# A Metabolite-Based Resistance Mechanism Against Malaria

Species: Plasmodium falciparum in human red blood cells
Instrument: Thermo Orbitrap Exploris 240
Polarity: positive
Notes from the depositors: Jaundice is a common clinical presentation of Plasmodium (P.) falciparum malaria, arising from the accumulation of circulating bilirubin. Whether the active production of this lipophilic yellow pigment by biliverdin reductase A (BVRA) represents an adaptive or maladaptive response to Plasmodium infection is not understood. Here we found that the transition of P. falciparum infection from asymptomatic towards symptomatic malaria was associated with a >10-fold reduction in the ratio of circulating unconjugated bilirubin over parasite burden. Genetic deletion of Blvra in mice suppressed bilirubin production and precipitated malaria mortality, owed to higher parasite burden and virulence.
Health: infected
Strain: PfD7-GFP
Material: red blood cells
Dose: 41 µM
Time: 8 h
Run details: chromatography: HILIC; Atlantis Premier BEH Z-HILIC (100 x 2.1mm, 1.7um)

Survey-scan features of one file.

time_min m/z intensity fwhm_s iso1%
8.35 552.0592 9.0e4 6 -
8.35 342.0437 8.7e4 6 -
8.35 721.0536 8.6e4 6 -
8.35 554.0562 6.8e4 6 -
8.35 551.0606 6.5e4 6 -
8.35 79.2300 6.4e4 4 -
8.36 289.0406 6.9e4 6 -
8.36 181.0373 5.4e4 6 -
8.40 64.0156 4.3e5 3 -
8.40 80.9475 2.3e5 4 -
8.41 82.9445 3.9e5 4 -
8.41 718.0208 2.1e5 3 -
8.41 720.0179 1.8e5 3 -
8.41 716.0238 1.6e5 3 -
8.41 714.0270 1.0e5 3 -
8.41 722.0150 8.8e4 3 -
8.41 290.0019 8.6e4 3 -
8.41 343.0049 7.0e4 3 -
8.41 291.9989 5.6e4 3 -
8.41 288.0048 5.5e4 3 -
8.41 93.0187 5.3e4 3 -
8.43 138.9060 2.1e5 4 -
8.43 65.0189 9.6e4 5 -
8.43 96.9215 9.1e4 7 -
8.44 432.6928 4.8e5 3 -
8.44 430.6957 4.7e5 3 -
8.44 256.8203 4.1e5 4 -
8.44 372.7372 3.1e5 4 -
8.44 254.8232 3.0e5 4 -
8.44 490.6514 2.3e5 3 -
8.44 374.7343 2.3e5 4 -
8.44 434.6899 2.3e5 3 -
8.44 428.6987 2.3e5 3 -
8.44 318.7729 2.1e5 4 -
8.44 488.6543 2.0e5 3 -
8.44 258.8173 1.8e5 4 -
8.44 115.1227 1.6e5 6 -
8.44 376.7313 9.3e4 4 -
8.46 138.9062 5.4e5 3 -
8.46 450.7534 3.8e5 3 -
8.46 326.8046 3.6e5 4 -
8.46 140.9032 3.4e5 3 -
8.46 264.8520 3.0e5 3 -
8.46 200.8588 2.9e5 5 -
8.46 266.8490 2.7e5 5 -
8.46 518.7404 2.5e5 3 -
8.46 384.7632 2.3e5 4 -
8.46 210.8876 2.3e5 5 -
8.46 121.9741 1.6e5 5 -
8.46 331.2085 1.0e5 18 -
8.46 341.2656 8.2e4 17 -
8.46 123.9712 7.8e4 6 -
8.46 139.0478 7.5e4 4 -
8.46 487.3597 6.9e4 12 -
8.46 90.9721 6.6e4 6 -
8.46 142.9002 5.6e4 5 -
8.47 536.8010 5.2e5 5 -
8.47 460.7822 4.8e5 4 -
8.47 261.1304 4.8e5 16 10
8.47 390.7978 4.7e5 4 -
8.47 528.7693 3.7e5 4 -
8.47 458.7851 3.5e5 4 -
8.47 596.7565 3.2e5 3 -
8.47 104.0703 3.1e5 8 -
8.47 526.7722 3.1e5 4 -
8.47 150.9320 3.1e5 5 -
8.47 404.8207 2.8e5 4 -
8.47 594.7596 2.7e5 3 -
8.47 336.8334 2.3e5 4 -
8.47 530.7661 2.1e5 4 -
8.47 305.1565 1.6e5 13 -
8.47 540.7948 1.5e5 4 -
8.47 278.8749 9.8e4 4 -
8.47 82.0261 8.6e4 8 -
8.47 349.1827 7.6e4 12 -
8.47 399.3073 6.8e4 13 -
8.47 389.2502 6.1e4 14 -
8.47 385.2917 5.9e4 13 -
8.47 393.2088 5.8e4 11 -
8.49 604.7884 4.0e5 4 -
8.49 606.7853 3.9e5 4 -
8.49 105.0421 3.9e5 7 -
8.49 674.7722 3.4e5 4 -
8.49 672.7758 2.9e5 4 -
8.49 742.7598 2.1e5 5 -
8.49 740.7628 2.0e5 4 -
8.49 808.7505 1.6e5 3 -
8.49 810.7472 1.4e5 4 -
8.49 226.9403 1.3e5 8 -
8.49 550.8239 1.3e5 6 -
8.49 608.7828 1.1e5 6 -
8.49 676.7695 9.8e4 6 -
8.49 220.9237 5.3e4 5 -
8.50 750.7916 3.7e5 8 15
8.50 818.7788 2.6e5 5 -
8.50 132.0029 2.0e5 6 -
8.50 820.7763 1.9e5 5 -
8.50 482.8362 1.5e5 6 -
8.50 886.7665 1.0e5 6 -
8.50 618.8112 9.8e4 4 -
8.50 443.3333 8.1e4 13 -
8.50 429.3178 7.5e4 11 -
8.50 876.7373 6.3e4 6 -
8.50 888.7631 6.2e4 7 -
8.50 349.8914 5.7e4 19 -
8.50 754.7855 5.6e4 6 -
8.50 726.8265 5.5e4 7 -
8.50 531.3852 5.3e4 6 -
8.52 242.9250 2.4e5 22 -
8.52 135.0026 2.0e5 6 -
8.52 896.7948 1.6e5 7 -
8.52 65.0126 1.2e5 8 -
8.52 216.9152 1.2e5 6 -
8.52 267.9776 7.8e4 6 -
8.52 731.8415 7.4e4 6 -
8.52 795.8132 7.4e4 6 -
8.52 898.7923 7.3e4 4 -
8.52 61.8735 5.8e4 6 -
8.52 794.8145 5.7e4 5 -
8.53 838.8362 4.5e5 7 -
8.53 828.8076 4.0e5 7 21
8.53 62.9879 1.4e5 6 -
8.53 270.9773 1.2e5 6 -
8.53 867.8154 1.1e5 7 -
8.53 446.8869 1.0e5 5 -
8.53 833.8220 9.9e4 6 67
8.53 862.8016 7.4e4 4 -
8.53 310.9124 7.2e4 23 -
8.53 70.5421 6.1e4 6 -
8.53 443.8666 5.9e4 3 -
8.55 765.8346 1.0e5 5 60
8.55 872.8300 9.5e4 5 -
8.55 804.8428 8.5e4 4 -
8.55 158.9686 8.3e4 7 -
8.55 863.8001 7.9e4 7 -
8.55 268.1036 7.6e4 106 -
8.55 501.3752 5.3e4 7 -
8.56 799.8284 1.2e5 7 -
8.56 307.8920 9.6e4 20 -
8.56 736.8560 8.6e4 5 -
8.56 306.8942 8.1e4 20 -
8.56 144.0653 7.6e4 109 -
8.58 320.1323 1.0e5 7 -
8.61 217.1042 4.5e5 19 -
8.61 273.1668 9.1e4 23 -
8.61 299.1823 7.5e4 17 -
8.63 173.0781 2.7e5 14 -
8.63 250.0408 1.7e5 6 7
8.63 74.0972 1.7e5 5 -
8.63 215.1250 7.8e4 23 -
8.63 139.0476 6.6e4 8 -
8.63 514.8741 6.4e4 15 -
8.64 194.1172 4.2e5 22 -
8.64 144.1016 3.4e5 7 7
8.64 241.1543 1.1e5 42 -
8.64 182.0897 6.4e4 19 -
8.66 378.8996 1.1e5 19 -
8.66 103.1227 6.8e4 20 -
8.67 145.1697 5.6e4 59 -
8.67 368.8708 5.6e4 14 -
8.67 436.8581 5.5e4 13 -
8.69 115.1227 3.8e5 12 -
8.69 232.8962 9.1e4 16 -
8.72 118.0860 3.8e5 11 -
8.72 231.1699 5.5e4 8 -
8.73 283.1259 2.6e5 6 12
8.73 72.0806 2.6e5 67 -
8.73 305.1477 1.6e5 10 13
8.73 305.1079 1.2e5 6 -
8.73 117.1384 8.6e4 28 -
8.73 327.0898 6.4e4 6 -
8.73 229.1542 5.3e4 26 -
8.75 113.1071 3.5e5 13 -
8.78 317.1450 1.4e5 6 13
8.78 274.0852 6.7e4 11 -
8.80 146.1649 4.9e5 10 -
8.80 130.1588 4.5e5 19 -
8.80 118.0860 4.2e5 10 -
8.80 115.1227 4.1e5 9 -
8.80 113.1071 3.7e5 9 -
8.81 187.1074 8.2e4 6 -
8.83 245.1063 1.4e5 12 -
8.84 230.0954 3.1e5 8 -
8.84 69.0446 7.1e4 62 -
8.86 185.9830 4.5e5 21 -
8.86 129.1020 1.5e5 36 -
8.87 132.1014 3.4e5 11 -
8.89 283.1259 2.0e5 6 10
8.89 305.1078 8.4e4 5 -
8.89 253.1213 7.4e4 9 -
8.89 233.0782 6.0e4 56 -
8.89 617.1788 5.4e4 56 -
8.90 88.0754 2.5e5 4 -
8.90 278.1229 1.1e5 13 17
8.90 312.0149 6.4e4 14 -
8.92 176.0290 1.8e5 10 -
8.93 133.0734 3.0e5 6 -
8.93 247.1285 7.7e4 6 -
8.93 86.0598 7.7e4 13 -
8.96 384.1493 1.1e5 9 17
8.98 133.0734 4.0e5 3 6
8.98 406.1311 2.4e5 8 13
8.98 247.1396 2.0e5 11 -
8.98 422.1051 1.6e5 9 15
8.98 400.1593 8.8e4 12 -
8.98 537.2003 7.4e4 8 -
9.00 132.0795 3.2e5 13 -
9.01 136.0478 4.4e5 14 -
9.01 64.0156 3.5e5 42 -
9.01 192.0142 2.0e5 14 -
9.01 152.0218 1.5e5 15 -
9.01 295.1282 1.5e5 7 19
9.01 244.0276 1.0e5 14 -
9.01 249.1553 8.8e4 13 -
9.01 277.1043 7.9e4 55 -
9.01 132.0685 5.8e4 7 -
9.03 185.9831 5.1e5 40 -
9.03 133.0735 4.8e5 6 5
9.03 307.1095 4.4e5 10 7
9.03 438.1787 4.1e5 9 10
9.03 130.1588 3.8e5 4 -
9.03 509.2465 2.8e5 12 20
9.03 547.2660 2.4e5 7 19
9.03 171.1489 2.1e5 47 -
9.03 569.2478 1.5e5 7 -
9.03 432.1706 1.4e5 6 -
9.03 378.1774 1.1e5 15 -
9.03 342.0449 1.0e5 6 -
9.03 323.0834 1.0e5 11 -
9.03 264.1428 1.0e5 7 -
9.03 460.1605 8.0e4 9 -
9.03 287.0803 7.6e4 54 -
9.03 454.1526 6.5e4 10 -
9.03 301.1013 5.7e4 5 -
9.03 678.3350 5.5e4 5 -
9.03 473.1143 5.4e4 5 -
9.04 329.0914 1.5e5 10 -
9.06 394.3521 6.0e4 57 -
9.06 531.2284 5.6e4 11 -
9.06 424.3626 5.5e4 57 -
9.07 94.0618 2.2e5 10 -
9.07 356.1957 8.0e4 11 -
9.07 228.1954 6.6e4 58 -
9.07 134.0185 6.3e4 11 -
9.09 146.1649 3.1e5 24 -
9.09 102.1275 1.7e5 44 10
9.09 162.1122 1.2e5 32 -
9.11 247.1083 4.7e5 12 8
9.11 368.2191 9.5e4 16 -
9.12 317.1450 1.4e5 7 14
9.14 88.0755 3.3e5 42 -
9.15 118.0860 4.0e5 13 -
9.15 114.0659 3.7e5 28 -
9.15 122.0809 5.5e4 13 -
9.20 126.0217 1.4e5 8 -
9.20 169.9855 7.5e4 9 -
9.21 124.0787 3.2e5 9 -
9.21 217.1291 2.0e5 12 8
9.21 102.0547 1.0e5 9 -
9.23 164.0291 2.4e5 11 -
9.23 180.0030 1.3e5 11 -
9.23 168.0425 7.8e4 10 -
9.23 305.0691 5.6e4 8 -
9.23 352.2453 5.6e4 15 -
9.24 129.0656 3.9e5 10 5
9.26 217.1179 6.4e4 16 -
9.30 97.0758 8.3e4 39 -
9.32 190.9791 5.9e4 57 -
9.33 115.1227 4.2e5 28 -
9.33 184.1805 2.4e5 60 -
9.33 206.1020 6.4e4 6 -
9.33 209.0952 5.5e4 8 -
9.35 195.1225 2.8e5 63 -
9.35 284.2063 1.0e5 55 -
9.35 210.1961 9.2e4 59 -
9.35 156.1492 8.6e4 58 -
9.35 265.2020 7.8e4 10 17
9.35 118.1224 5.8e4 58 -
9.35 305.1478 5.5e4 16 -
9.37 242.9251 7.0e4 18 -
9.37 159.1489 5.7e4 58 -
9.38 375.3211 6.9e4 30 -
9.40 194.1172 3.8e5 39 -
9.40 266.1595 6.0e4 9 -
9.40 251.1849 5.7e4 56 -
9.41 385.1284 1.0e5 8 18
9.43 182.1648 2.0e5 60 -
9.44 130.1588 4.2e5 30 -
9.44 139.1227 2.9e5 64 -
9.44 157.1333 9.3e4 57 -
9.47 256.1751 1.0e5 58 -
9.49 186.9806 1.5e5 61 -
9.49 240.1802 1.1e5 30 -
9.50 118.0860 3.9e5 14 -
9.50 116.1068 9.5e4 57 -
9.50 151.0962 7.1e4 59 -
9.52 102.1275 2.0e5 18 -
9.52 114.0911 1.3e5 67 -
9.52 100.1118 1.3e5 59 -
9.52 74.0966 1.3e5 24 12
9.52 144.1380 7.2e4 59 -
9.52 167.0125 6.8e4 33 -
9.54 247.1083 2.0e5 4 -
9.54 167.1540 1.4e5 67 -
9.54 327.1294 1.1e5 12 -
9.54 190.1257 6.6e4 66 -
9.54 344.2273 5.8e4 58 -
9.54 185.1645 5.4e4 38 -
9.55 352.2453 8.3e4 3 -
9.55 250.1774 6.2e4 3 -
9.55 170.1172 5.6e4 61 -
9.57 299.0433 4.4e5 6 -
9.57 351.0565 8.8e4 4 -
9.58 132.1016 4.4e5 64 -
9.58 537.1415 3.2e5 6 -
9.58 302.1139 2.5e5 17 -
9.60 756.2595 3.5e5 5 -
9.60 536.1177 2.5e5 5 55
9.60 775.2400 2.1e5 3 -
9.60 629.2260 2.0e5 6 -
9.60 749.2748 1.8e5 4 -
9.60 189.1231 1.4e5 6 -
9.60 262.0867 1.2e5 4 -
9.61 864.3194 5.4e5 7 74
9.61 410.1650 4.5e5 9 -
9.61 81.9209 4.3e5 8 -
9.61 83.0602 2.7e5 121 -
9.61 502.1847 2.6e5 15 -
9.61 191.1023 2.5e5 7 -
9.61 856.3324 1.9e5 12 -
9.61 746.7713 1.8e5 4 -
9.61 872.3067 1.7e5 5 -
9.61 225.1266 1.6e5 7 -
9.63 522.2613 1.9e5 4 -
9.63 300.2011 1.2e5 61 -
9.64 719.2962 2.1e5 4 -
9.64 285.1385 2.0e5 9 -
9.64 337.0496 1.6e5 6 -
9.66 768.2130 5.0e5 7 -
9.67 429.2004 3.2e5 4 -
9.67 518.1599 2.9e5 15 -
9.67 541.1141 2.2e5 12 -
9.67 296.0230 2.2e5 8 -
9.69 99.0909 4.4e5 13 -
9.69 760.3596 4.0e5 13 -
9.69 152.0365 4.0e5 9 -
9.69 119.3018 3.5e5 10 -
9.69 241.0931 3.3e5 10 -
9.69 539.1169 3.0e5 13 -
9.69 624.7120 2.7e5 8 -
9.69 131.1177 2.5e5 9 -
9.69 119.3005 1.9e5 9 -
9.69 60.0275 1.6e5 8 -
9.70 503.2000 5.0e5 12 -
9.70 481.1951 4.5e5 7 -
9.70 759.3390 2.5e5 10 -
9.70 855.3277 2.1e5 7 -
9.72 79.5900 1.6e5 6 -
9.74 477.1751 4.3e5 8 -
9.74 846.8419 3.2e5 11 -
9.74 481.2052 2.5e5 12 -
9.74 99.0898 2.3e5 11 -
9.74 221.0949 2.1e5 5 -
9.74 144.9566 1.2e5 38 -
9.75 312.1947 3.6e5 16 -
9.75 521.2409 2.7e5 14 -
9.75 242.0982 2.6e5 12 -
9.75 336.0514 1.1e5 6 -
9.77 258.1094 4.5e5 8 -
9.77 746.2700 2.3e5 3 -
9.77 295.0248 2.1e5 4 -
9.78 745.7722 5.2e5 9 -
9.78 501.1912 3.0e5 15 -
9.78 88.0754 2.7e5 79 -
9.78 194.1171 2.5e5 3 -
9.78 286.1591 2.5e5 16 -
9.78 116.0703 2.0e5 18 -
9.78 70.0650 8.5e4 82 -
9.78 552.0968 8.4e4 4 -
9.80 521.1674 4.8e5 5 -
9.80 775.2395 2.5e5 4 -
9.80 616.1753 1.4e5 16 -
9.80 274.0917 1.1e5 11 -
9.80 261.1304 1.0e5 5 -
9.81 299.0431 3.1e5 6 -
9.81 64.0156 2.8e5 17 -
9.81 72.0806 2.5e5 4 -
9.81 537.1414 2.0e5 4 -
9.81 132.0765 7.6e4 17 -
9.83 406.1312 1.8e5 6 -
9.83 422.1052 8.6e4 8 -
9.83 543.1490 6.5e4 5 -
9.84 115.1227 3.3e5 6 -
9.86 113.1070 4.1e5 11 -
9.86 184.9852 3.7e5 16 -
9.86 279.6856 2.1e5 12 -
9.86 368.2190 9.5e4 8 -
9.88 185.9830 5.1e5 62 -
9.89 194.1172 4.3e5 7 -
9.89 129.1020 2.2e5 13 -
